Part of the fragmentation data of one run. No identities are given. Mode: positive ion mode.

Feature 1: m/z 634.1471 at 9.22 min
<pre>
634.152, Intensität 999;
433.082, Intensität 55;
359.064, Intensität 79;
358.070, Intensität 263;
357.066, Intensität 228;
356.068, Intensität 137;
355.072, Intensität 137;
302.060, Intensität 80;
301.058, Intensität 141;
300.060, Intensität 66;
299.062, Intensität 79;
288.012, Intensität 75;
287.003, Intensität 80;
286.012, Intensität 51;
285.016, Intensität 75;
226.055, Intensität 49;
225.062, Intensität 123;
223.066, Intensität 148
</pre>

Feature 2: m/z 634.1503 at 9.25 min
<pre>
634.151, Intensität 999;
373.095, Intensität 106;
361.028, Intensität 121;
358.070, Intensität 196;
357.068, Intensität 290;
356.070, Intensität 205;
355.072, Intensität 88;
302.056, Intensität 86;
301.059, Intensität 227;
300.061, Intensität 103;
299.059, Intensität 97;
286.010, Intensität 97;
285.005, Intensität 81;
227.037, Intensität 94;
226.952, Intensität 99;
225.054, Intensität 95;
224.063, Intensität 138;
223.062, Intensität 266
</pre>

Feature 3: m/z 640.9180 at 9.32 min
<pre>
640.914, Intensität 999;
617.908, Intensität 63;
617.436, Intensität 58;
528.789, Intensität 57;
390.857, Intensität 68;
341.201, Intensität 54;
87.046, Intensität 161
</pre>

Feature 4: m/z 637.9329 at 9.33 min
<pre>
636.144, Intensität 274;
635.154, Intensität 436;
617.406, Intensität 150;
588.389, Intensität 157;
460.809, Intensität 150;
420.805, Intensität 137;
322.869, Intensität 142;
203.130, Intensität 191;
87.046, Intensität 999
</pre>

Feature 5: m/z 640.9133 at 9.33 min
<pre>
640.913, Intensität 999;
617.418, Intensität 102;
283.268, Intensität 64;
87.046, Intensität 134
</pre>

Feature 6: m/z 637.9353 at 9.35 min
<pre>
636.149, Intensität 221;
635.150, Intensität 308;
617.906, Intensität 199;
617.406, Intensität 335;
226.952, Intensität 325;
145.086, Intensität 192;
87.045, Intensität 999
</pre>

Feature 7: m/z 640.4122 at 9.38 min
<pre>
640.409, Intensität 999;
617.924, Intensität 72;
528.792, Intensität 50;
87.047, Intensität 60
</pre>

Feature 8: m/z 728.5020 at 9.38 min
<pre>
728.500, Intensität 999;
175.133, Intensität 55;
117.092, Intensität 106
</pre>

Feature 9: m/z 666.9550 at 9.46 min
<pre>
203.131, Intensität 421;
87.047, Intensität 999
</pre>

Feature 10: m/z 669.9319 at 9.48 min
<pre>
669.933, Intensität 999;
646.417, Intensität 74;
203.129, Intensität 55;
184.891, Intensität 51;
87.046, Intensität 196
</pre>

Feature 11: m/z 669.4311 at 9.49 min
<pre>
669.431, Intensität 999;
646.931, Intensität 54;
646.417, Intensität 46;
520.784, Intensität 28;
203.131, Intensität 58;
87.045, Intensität 185
</pre>

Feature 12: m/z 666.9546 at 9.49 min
<pre>
203.126, Intensität 441;
200.122, Intensität 298;
87.046, Intensität 999
</pre>

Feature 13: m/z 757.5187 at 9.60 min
<pre>
757.522, Intensität 999;
186.127, Intensität 49;
175.130, Intensität 65;
117.090, Intensität 64
</pre>

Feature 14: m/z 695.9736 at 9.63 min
<pre>
693.461, Intensität 278;
676.451, Intensität 178;
675.953, Intensität 438;
675.441, Intensität 267;
261.173, Intensität 271;
203.128, Intensität 194;
200.120, Intensität 212;
87.045, Intensität 999
</pre>

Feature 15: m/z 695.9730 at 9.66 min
<pre>
693.452, Intensität 126;
675.449, Intensität 330;
341.193, Intensität 216;
203.126, Intensität 290;
200.120, Intensität 153;
145.088, Intensität 155;
87.045, Intensität 999
</pre>

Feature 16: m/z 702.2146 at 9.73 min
<pre>
699.953, Intensität 144;
699.456, Intensität 354;
698.958, Intensität 597;
698.451, Intensität 163;
430.086, Intensität 118;
429.089, Intensität 193;
373.083, Intensität 148;
372.102, Intensität 144;
371.102, Intensität 294;
359.025, Intensität 286;
356.069, Intensität 201;
355.071, Intensität 999;
341.019, Intensität 103;
301.055, Intensität 112;
300.062, Intensität 153;
299.064, Intensität 503;
285.008, Intensität 198;
223.064, Intensität 352
</pre>

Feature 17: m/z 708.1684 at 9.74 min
<pre>
708.173, Intensität 999;
706.141, Intensität 79;
705.468, Intensität 113;
431.095, Intensität 87;
358.070, Intensität 82;
357.078, Intensität 158
</pre>

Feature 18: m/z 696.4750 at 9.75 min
<pre>
203.134, Intensität 584;
158.962, Intensität 521;
87.047, Intensität 999
</pre>

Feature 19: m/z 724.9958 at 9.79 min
<pre>
704.469, Intensität 470;
203.129, Intensität 405;
200.116, Intensität 320;
175.136, Intensität 253;
87.046, Intensität 999
</pre>

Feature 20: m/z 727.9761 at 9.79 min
<pre>
727.975, Intensität 999;
724.816, Intensität 45;
704.954, Intensität 49;
704.467, Intensität 44;
261.166, Intensität 39;
203.124, Intensität 43;
87.045, Intensität 160
</pre>

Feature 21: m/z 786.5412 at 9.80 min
<pre>
786.541, Intensität 999;
783.874, Intensität 49;
487.330, Intensität 49;
233.172, Intensität 52;
175.135, Intensität 50;
117.091, Intensität 97
</pre>

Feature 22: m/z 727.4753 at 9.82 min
<pre>
727.474, Intensität 999;
725.836, Intensität 25;
725.483, Intensität 48;
724.818, Intensität 20;
705.980, Intensität 21;
704.971, Intensität 28;
704.478, Intensität 29;
319.209, Intensität 22;
261.174, Intensität 21;
203.122, Intensität 24;
87.046, Intensität 165
</pre>

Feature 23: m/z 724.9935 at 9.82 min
<pre>
705.477, Intensität 116;
704.967, Intensität 128;
704.468, Intensität 76;
229.142, Intensität 91;
203.126, Intensität 331;
200.119, Intensität 154;
175.133, Intensität 102;
117.090, Intensität 126;
87.045, Intensität 999
</pre>

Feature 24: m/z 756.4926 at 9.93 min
<pre>
756.500, Intensität 999;
87.044, Intensität 233
</pre>

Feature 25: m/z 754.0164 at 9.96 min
<pre>
417.244, Intensität 156;
261.169, Intensität 160;
203.125, Intensität 215;
200.124, Intensität 313;
157.124, Intensität 136;
87.046, Intensität 999
</pre>

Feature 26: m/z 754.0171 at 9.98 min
<pre>
752.495, Intensität 117;
733.986, Intensität 106;
733.493, Intensität 211;
533.337, Intensität 117;
417.245, Intensität 173;
203.124, Intensität 277;
200.124, Intensität 115;
175.134, Intensität 126;
157.127, Intensität 117;
145.088, Intensität 143;
117.090, Intensität 224;
87.045, Intensität 999
</pre>

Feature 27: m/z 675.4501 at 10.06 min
<pre>
675.452, Intensität 999;
652.945, Intensität 69;
652.443, Intensität 74;
157.123, Intensität 92;
115.076, Intensität 67
</pre>

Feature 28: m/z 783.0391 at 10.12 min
<pre>
779.518, Intensität 167;
203.128, Intensität 264;
200.118, Intensität 475;
88.049, Intensität 242;
87.043, Intensität 999
</pre>

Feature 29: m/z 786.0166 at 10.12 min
<pre>
786.018, Intensität 999;
783.552, Intensität 35;
762.519, Intensität 33;
756.500, Intensität 24;
649.418, Intensität 24;
261.167, Intensität 36;
229.141, Intensität 35;
204.128, Intensität 24;
203.128, Intensität 45;
200.122, Intensität 36;
158.966, Intensität 41;
87.045, Intensität 152
</pre>

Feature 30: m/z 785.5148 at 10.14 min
<pre>
785.516, Intensität 999;
783.861, Intensität 20;
783.540, Intensität 26;
762.515, Intensität 20;
649.405, Intensität 18;
417.250, Intensität 20;
319.209, Intensität 16;
261.168, Intensität 29;
229.143, Intensität 19;
203.130, Intensität 67;
200.120, Intensität 33;
145.086, Intensität 22;
117.089, Intensität 22;
88.045, Intensität 25;
87.046, Intensität 161
</pre>

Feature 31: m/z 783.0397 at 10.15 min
<pre>
707.463, Intensität 125;
533.336, Intensität 109;
261.171, Intensität 211;
203.127, Intensität 408;
200.119, Intensität 291;
145.089, Intensität 104;
117.091, Intensität 156;
87.045, Intensität 999
</pre>

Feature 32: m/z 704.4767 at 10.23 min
<pre>
704.472, Intensität 999;
702.508, Intensität 68;
353.243, Intensität 47;
226.952, Intensität 57;
157.122, Intensität 197
</pre>

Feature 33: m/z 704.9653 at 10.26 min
<pre>
704.972, Intensität 999;
157.122, Intensität 169;
81.033, Intensität 117
</pre>

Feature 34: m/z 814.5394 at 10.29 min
<pre>
814.537, Intensität 999;
812.571, Intensität 52;
812.050, Intensität 32;
203.126, Intensität 48;
87.046, Intensität 176
</pre>

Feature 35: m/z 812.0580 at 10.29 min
<pre>
792.045, Intensität 147;
707.458, Intensität 96;
319.218, Intensität 124;
261.165, Intensität 120;
233.177, Intensität 128;
203.126, Intensität 292;
200.121, Intensität 229;
145.088, Intensität 134;
117.091, Intensität 125;
87.045, Intensität 999
</pre>

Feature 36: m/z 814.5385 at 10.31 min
<pre>
814.537, Intensität 999;
812.556, Intensität 19;
812.061, Intensität 31;
417.242, Intensität 21;
261.172, Intensität 26;
229.144, Intensität 19;
203.126, Intensität 30;
200.120, Intensität 26;
145.084, Intensität 38;
88.049, Intensität 21;
87.045, Intensität 167;
81.032, Intensität 22
</pre>

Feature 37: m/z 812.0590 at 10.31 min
<pre>
791.527, Intensität 107;
591.387, Intensität 100;
533.327, Intensität 98;
399.238, Intensität 132;
341.198, Intensität 132;
319.217, Intensität 127;
261.173, Intensität 161;
258.175, Intensität 101;
229.142, Intensität 128;
203.126, Intensität 326;
200.121, Intensität 193;
145.085, Intensität 191;
99.083, Intensität 97;
87.045, Intensität 999
</pre>

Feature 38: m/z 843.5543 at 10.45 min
<pre>
843.557, Intensität 999;
841.081, Intensität 62;
815.025, Intensität 35;
203.130, Intensität 62;
200.122, Intensität 61;
87.046, Intensität 176
</pre>

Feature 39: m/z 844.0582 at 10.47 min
<pre>
844.060, Intensität 999;
842.064, Intensität 25;
841.579, Intensität 67;
417.247, Intensität 23;
233.177, Intensität 24;
203.124, Intensität 42;
200.121, Intensität 37;
145.084, Intensität 25;
87.044, Intensität 166
</pre>

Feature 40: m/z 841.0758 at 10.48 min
<pre>
841.080, Intensität 137;
475.293, Intensität 111;
261.170, Intensität 212;
258.162, Intensität 128;
233.174, Intensität 104;
203.126, Intensität 212;
200.123, Intensität 106;
175.132, Intensität 83;
117.093, Intensität 90;
87.045, Intensität 999
</pre>

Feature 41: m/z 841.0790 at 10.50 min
<pre>
841.090, Intensität 192;
821.064, Intensität 130;
359.200, Intensität 107;
341.193, Intensität 113;
261.172, Intensität 152;
203.127, Intensität 367;
200.120, Intensität 264;
145.084, Intensität 182;
117.091, Intensität 209;
87.045, Intensität 999
</pre>

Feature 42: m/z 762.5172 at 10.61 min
<pre>
762.514, Intensität 999;
371.239, Intensität 57;
226.949, Intensität 57;
157.120, Intensität 74
</pre>

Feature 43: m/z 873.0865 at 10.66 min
<pre>
873.082, Intensität 999;
871.168, Intensität 30;
871.121, Intensität 30;
870.603, Intensität 29;
870.099, Intensität 60;
294.938, Intensität 34;
261.175, Intensität 28;
229.141, Intensität 44;
226.950, Intensität 57;
203.128, Intensität 90;
175.131, Intensität 32;
87.045, Intensität 263
</pre>

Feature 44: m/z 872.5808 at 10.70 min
<pre>
872.578, Intensität 999;
870.597, Intensität 75;
870.109, Intensität 75;
319.210, Intensität 52;
229.134, Intensität 40;
226.954, Intensität 67;
203.129, Intensität 80;
158.962, Intensität 36;
145.086, Intensität 42;
87.044, Intensität 128
</pre>

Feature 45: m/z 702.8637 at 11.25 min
<pre>
701.116, Intensität 78;
699.966, Intensität 67;
362.932, Intensität 102;
355.069, Intensität 64;
300.064, Intensität 53;
294.940, Intensität 84;
227.942, Intensität 55;
226.951, Intensität 999;
158.964, Intensität 223
</pre>

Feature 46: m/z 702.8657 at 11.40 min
<pre>
699.959, Intensität 60;
699.456, Intensität 83;
362.925, Intensität 105;
294.939, Intensität 83;
227.951, Intensität 48;
226.952, Intensität 999;
216.920, Intensität 43;
162.996, Intensität 58;
158.965, Intensität 421;
90.977, Intensität 101
</pre>

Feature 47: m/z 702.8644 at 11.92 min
<pre>
699.961, Intensität 54;
699.454, Intensität 61;
690.134, Intensität 75;
430.917, Intensität 42;
362.926, Intensität 145;
294.939, Intensität 61;
226.951, Intensität 999;
203.127, Intensität 43;
162.998, Intensität 50;
158.965, Intensität 293;
90.978, Intensität 46
</pre>

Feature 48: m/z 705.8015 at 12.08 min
<pre>
705.801, Intensität 999;
690.808, Intensität 48;
690.129, Intensität 46;
430.910, Intensität 50;
423.769, Intensität 48;
362.932, Intensität 67;
298.972, Intensität 69;
294.936, Intensität 80;
227.953, Intensität 56;
226.951, Intensität 828;
216.926, Intensität 46;
203.128, Intensität 70;
158.965, Intensität 298;
90.978, Intensität 67;
87.044, Intensität 73;
80.949, Intensität 52
</pre>

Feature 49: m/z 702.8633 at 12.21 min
<pre>
430.914, Intensität 84;
362.926, Intensität 164;
294.940, Intensität 55;
227.955, Intensität 41;
226.951, Intensität 999;
158.964, Intensität 204;
90.978, Intensität 51
</pre>

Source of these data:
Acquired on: maXis
Run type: blank
Method: C18 reversed-phase UHPLC, positive mode, maXis Impact
Study: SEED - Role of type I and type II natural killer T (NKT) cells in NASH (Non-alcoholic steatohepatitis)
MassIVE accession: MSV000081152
